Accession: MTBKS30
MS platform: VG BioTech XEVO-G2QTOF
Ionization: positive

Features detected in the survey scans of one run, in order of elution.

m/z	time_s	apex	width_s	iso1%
195.993	470	1.4e2	3	-
190.955	470	1.4e2	3	-
128.105	470	1.2e2	1	-
281.247	471	2.5e2	2	-
223.986	471	2.0e2	2	-
199.168	471	1.9e2	4	-
128.950	471	1.3e2	2	-
130.050	471	2.1e2	2	-
91.503	471	2.2e2	3	-
251.206	471	1.8e2	1	-
113.014	471	1.6e2	3	-
190.959	472	1.7e2	3	-
90.509	472	2.7e2	1	-
511.185	472	1.6e2	2	-
142.121	472	1.3e2	1	-
130.967	472	1.2e2	5	-
139.989	472	2.0e2	2	-
251.192	472	1.8e2	2	-
167.144	472	1.3e2	6	-
188.956	472	1.9e2	2	-
269.212	472	1.9e2	3	-
213.183	472	1.4e2	4	-
293.205	473	2.0e2	2	-
141.984	473	1.9e2	1	-
223.991	473	1.5e2	4	-
157.999	473	1.4e2	3	-
178.988	473	1.3e2	1	-
186.981	473	3.1e2	3	-
163.149	473	1.2e2	3	-
102.034	473	1.5e2	2	-
153.132	473	1.2e2	2	-
224.163	474	2.7e2	6	-
94.046	474	1.3e2	3	-
110.020	474	3.5e2	7	-
188.959	474	1.8e2	3	-
251.197	474	1.3e2	4	-
171.147	474	1.3e2	4	-
148.057	474	1.3e2	3	-
149.932	474	1.3e2	3	-
251.133	474	1.2e2	3	-
184.987	475	3.6e2	3	-
111.524	475	2.3e2	2	-
126.971	475	1.3e2	3	-
130.047	476	1.4e2	6	-
337.212	476	1.5e2	4	-
269.214	476	1.7e2	4	-
153.129	476	1.1e2	5	-
131.533	477	1.7e2	3	-
142.122	477	1.3e2	1	-
199.170	477	2.0e2	4	-
130.964	477	1.1e2	1	-
147.933	477	1.3e2	2	-
224.164	477	2.2e2	1	-
169.977	477	1.8e2	8	-
163.038	478	2.2e2	2	-
186.957	478	1.9e2	2	-
188.956	478	1.8e2	3	-
279.230	478	1.3e2	3	-
213.188	478	1.2e2	3	-
90.507	479	2.8e2	2	-
156.988	479	2.2e2	2	-
165.983	479	1.1e2	2	-
102.033	479	1.1e2	2	-
269.211	479	1.8e2	2	-
295.229	479	1.7e2	1	-
195.993	479	1.4e2	2	-
90.497	479	1.2e2	2	-
190.960	479	1.8e2	3	-
94.046	479	1.7e2	2	-
147.934	479	1.6e2	2	-
186.955	479	1.3e2	4	-
130.051	479	2.2e2	2	-
188.962	480	1.3e2	1	-
131.533	480	1.6e2	2	-
158.002	480	1.2e2	1	-
251.138	481	1.7e2	3	-
130.966	481	1.4e2	5	-
147.928	481	1.1e2	3	-
186.981	481	2.7e2	3	-
128.951	481	2.2e2	1	-
251.200	481	1.9e2	2	-
295.227	481	2.2e2	1	-
190.956	481	1.7e2	4	-
188.956	482	1.4e2	5	-
156.987	482	1.9e2	3	-
281.247	482	3.1e2	11	-
224.164	482	2.7e2	3	-
114.016	483	1.2e2	4	-
279.233	483	1.5e2	4	-
142.125	483	1.3e2	2	-
163.044	484	1.3e2	4	-
335.197	484	1.2e2	8	-
199.168	484	1.3e2	3	-
154.989	484	1.2e2	4	-
111.522	486	3.8e2	6	-
158.961	486	3.7e2	4	-
128.948	486	1.5e2	4	-
102.033	486	1.4e2	5	-
171.149	486	1.4e2	4	-
182.962	486	1.4e2	7	-
131.533	486	1.3e2	3	-
295.225	486	1.3e2	4	-
94.047	486	1.1e2	3	-
223.988	486	2.0e2	5	-
114.016	486	1.8e2	3	-
148.059	486	1.6e2	4	-
177.165	486	1.2e2	2	-
129.126	487	2.0e2	4	-
149.929	487	1.8e2	6	-
113.014	487	1.3e2	5	-
293.208	487	1.3e2	1	-
141.983	487	2.0e2	4	-
279.230	487	1.6e2	3	-
431.226	487	1.5e2	3	-
227.196	487	1.5e2	1	-
111.115	487	1.3e2	1	-
176.089	487	1.2e2	2	-
269.212	487	1.2e2	4	-
112.517	488	1.5e2	2	-
140.998	488	1.4e2	1	-
387.192	488	1.8e2	2	-
169.976	488	1.7e2	2	-
449.104	488	1.3e2	1	-
251.199	488	2.3e2	1	-
113.017	488	2.2e2	8	-
281.252	489	3.4e2	1	-
130.965	489	1.7e2	2	-
297.243	489	1.6e2	3	-
149.130	489	1.6e2	2	-
176.092	489	1.5e2	2	-
239.205	489	1.2e2	2	-
112.519	489	2.7e2	2	-
142.121	489	1.4e2	7	-
89.506	489	1.2e2	5	-
295.224	490	2.5e2	2	-
279.226	490	1.9e2	1	-
130.049	490	2.1e2	8	-
151.040	490	1.3e2	2	-
182.984	490	1.1e2	2	-
195.995	490	1.2e2	3	-
153.127	490	1.2e2	2	-
281.242	491	2.7e2	4	-
148.060	491	1.5e2	1	-
140.993	491	1.2e2	2	-
233.190	491	2.3e2	2	-
190.958	491	1.7e2	4	-
269.212	491	1.4e2	3	-
130.050	491	1.6e2	2	-
186.959	491	1.5e2	4	-
297.233	491	1.7e2	1	-
224.161	492	2.0e2	2	-
156.989	492	1.9e2	2	-
295.223	492	1.9e2	1	-
163.040	492	2.4e2	2	-
91.503	492	1.9e2	5	-
156.993	492	1.6e2	2	-
149.929	492	1.4e2	3	-
182.960	492	1.2e2	2	-
128.950	492	1.2e2	3	-
171.147	493	1.3e2	1	-
251.142	493	1.5e2	2	-
279.238	493	1.7e2	4	-
251.195	493	1.6e2	4	-
169.979	493	1.4e2	5	-
342.299	493	1.2e2	3	-
110.022	493	1.5e2	2	-
467.249	493	1.2e2	1	-
223.990	494	2.5e2	2	-
112.519	494	2.5e2	2	-
102.033	494	2.1e2	2	-
253.210	494	1.4e2	3	-
239.206	494	1.1e2	1	-
148.061	494	1.1e2	5	-
227.205	494	1.1e2	2	-
156.992	495	1.9e2	4	-
297.251	495	1.8e2	4	-
449.105	495	1.3e2	3	-
91.500	495	1.2e2	3	-
158.965	496	2.0e2	3	-
186.975	496	1.6e2	3	-
190.956	496	1.5e2	5	-
269.212	497	1.4e2	1	-
90.502	498	3.7e2	3	-
199.171	498	2.8e2	5	-
153.124	498	1.3e2	6	-
165.985	498	1.5e2	2	-
281.252	498	2.9e2	4	-
163.033	498	1.2e2	1	-
227.201	499	1.9e2	3	-
295.232	499	1.4e2	2	-
279.233	499	2.0e2	2	-
110.020	499	2.4e2	2	-
279.228	499	2.4e2	4	-
140.997	499	1.8e2	1	-
128.106	499	2.3e2	1	-
111.115	499	1.7e2	2	-
335.199	499	1.6e2	3	-
91.500	499	1.2e2	1	-
182.961	500	1.4e2	1	-
113.100	500	1.4e2	2	-
